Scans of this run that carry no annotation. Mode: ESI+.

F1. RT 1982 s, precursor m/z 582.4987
strong (>30%): 315.2892 565.4543
medium (5-30%): 117.0806 131.1061 283.2627 316.2921 317.2901 329.2966 355.2309 371.2163 373.3267 391.3261 392.3691 449.3921 450.3971 564.3895 567.4699 580.4707 580.6078
weak (<5%): 177.0882 281.2094 316.1143 327.1883 345.3026 375.3408 383.2766 397.3325 401.3748 429.3486 442.2910 445.3993 453.3264 508.4406 510.3181 524.3839 544.3897

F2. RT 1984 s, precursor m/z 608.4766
strong (>30%): 595.4792 608.4749
medium (5-30%): 133.0864 271.2188 303.2103 309.2597 311.2822 313.3083 371.2277 606.5680
weak (<5%): 95.0795 263.0765 269.1836 307.3263 310.2628 325.1454 330.1652 333.1943 343.7891 344.2880 356.2468 357.3458 357.4431 359.2612 412.3937 428.3087 429.3212 474.2368 499.2573 501.3801 549.4175 551.4660 570.2402 573.4200 590.5270 595.1549

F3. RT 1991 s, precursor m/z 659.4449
strong (>30%): 659.4484
medium (5-30%): 299.7332 445.2420 459.2620 641.4758 656.5596 657.4551
weak (<5%): 48.9263 295.6957 301.2672 303.2751 312.2134 314.3018 327.2175 339.1693 350.1772 353.2141 357.3295 365.2834 371.3173 397.2240 415.2569 416.2892 441.2813 451.3502 461.3878 496.4332 509.3882 510.2750 511.3997 529.4579 589.4797 615.4446 622.4143 640.4979 642.4619

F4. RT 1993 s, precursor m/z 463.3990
strong (>30%): 283.2572 284.2655 461.4221
medium (5-30%): 103.0646 113.1197 218.1902 281.8957 283.9143 286.2905 292.1830 295.2111 313.2816 314.9518 319.3936 349.2138 364.2262 382.3151 403.3998 417.3459 419.3980 420.1635 421.3763 426.3849 428.3844 446.8526 461.2514
weak (<5%): 282.1060 282.8588 284.1546 416.9525 432.9296 442.8880 443.8922 447.1418 461.7407

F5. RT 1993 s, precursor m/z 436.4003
strong (>30%): 419.3728
medium (5-30%): 133.0825 313.3043 420.3736
weak (<5%): 97.1147 107.0680 117.0897 178.1094 184.1693 225.2539 269.2919 274.1411 280.2099 285.2619 303.2665 308.2974 314.3129 325.1765 331.3188 341.2612 345.2944 375.3353 376.3322 419.0986 419.9854 420.1905 421.0979 421.3736 434.3419

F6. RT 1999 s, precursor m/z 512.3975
strong (>30%): 102.0512 261.1992 353.1072 357.2412 364.9267 450.4539 481.3430 486.8126 494.4316 496.4182 497.4171 497.7219 510.5012
medium (5-30%): 222.9025 248.7946 297.7831 392.7387 499.7189 508.8096 510.6757

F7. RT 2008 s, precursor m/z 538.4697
strong (>30%): 327.2057 329.2927 521.4203 536.6125
medium (5-30%): 271.2637 285.2822 298.3417 299.1431 321.2386 328.2028 329.7316 330.0027 330.3351 331.4084 365.9015 378.4152 381.2915 386.9691 427.0545 436.4238 436.8380 466.8897 491.3841 494.7030 505.0606 522.5196 523.5046 535.9862 536.1389 536.2684 536.8617
weak (<5%): 328.3880 393.3481

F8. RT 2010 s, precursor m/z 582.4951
strong (>30%): 285.2893 286.2925 299.2921 329.2918 343.3133 427.3443 565.4756 580.5139 582.5013
medium (5-30%): 128.1458 141.1627 281.1819 283.1732 283.2617 315.3008 316.2853 317.3194 330.3355 331.3064 344.3260 353.3925 371.2239 382.3619 391.3188 409.3806 410.3563 417.4102 431.3557 432.3794 450.3769 500.3296 500.5311 524.4661 562.3455 566.4760 568.4528

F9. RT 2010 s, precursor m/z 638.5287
strong (>30%): 371.2221 621.4832 638.5262
medium (5-30%): 89.0598 97.0916 123.1067 263.0057 291.2249 298.2682 304.1402 309.2965 316.3288 321.2966 337.3002 339.3024 340.3257 353.2227 361.0186 372.2340 373.3510 383.3246 399.2456 416.3142 424.2271 449.3900 492.2640 577.4374 595.4963 620.4821 622.5121 622.7326 623.5016 635.3843 636.3531 636.4544 636.6701

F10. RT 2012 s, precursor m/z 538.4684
strong (>30%): 329.3015 536.6035
medium (5-30%): 107.1059 109.0949 110.0705 111.1108 115.0802 117.0953 119.0676 126.1346 131.1049 241.0324 271.2518 272.3129 286.2999 299.3429 325.2480 328.2346 330.3069 331.3071 347.3229 353.3669 365.2019 387.3491 388.3905 396.3192 405.3748 445.3878 446.3475 463.4335 491.4458 521.4579 522.4534 523.6292
weak (<5%): 327.2039 387.4753

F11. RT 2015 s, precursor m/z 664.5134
strong (>30%): 102.1214 116.0399 117.0877 122.0551 125.0978 262.1873 264.0677 283.2633 291.2079 300.2869 302.2091 311.3000 315.3085 320.2433 332.2455 378.2622 389.2354 407.3026 440.3506 441.3390 459.0554 465.3348 466.3715 482.3931 485.3663 500.4176 521.3962 538.4709 540.3928 563.3823 598.4500 629.4874 637.3947 648.6260 656.5078 662.4427

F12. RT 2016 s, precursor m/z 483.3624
strong (>30%): 481.3509 483.3644
medium (5-30%): 283.1703
weak (<5%): 260.2297 283.2768 284.1724 285.2298 287.1793 287.9529 302.1891 309.2764 311.1666 313.3073 314.2139 342.2435 400.3625 403.4079 410.2162 417.2768 445.3993 465.3751 466.0787 467.5139 470.9898 479.1349 480.1299 480.5097 480.8286 480.9788

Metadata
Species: Bacillus velezensis
Acquired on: micrOTOF-Q II
Preparation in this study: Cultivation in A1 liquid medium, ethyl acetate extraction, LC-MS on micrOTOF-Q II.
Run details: medium: A1 liquid medium; extract: ethyl acetate; material: culture extract
Dataset: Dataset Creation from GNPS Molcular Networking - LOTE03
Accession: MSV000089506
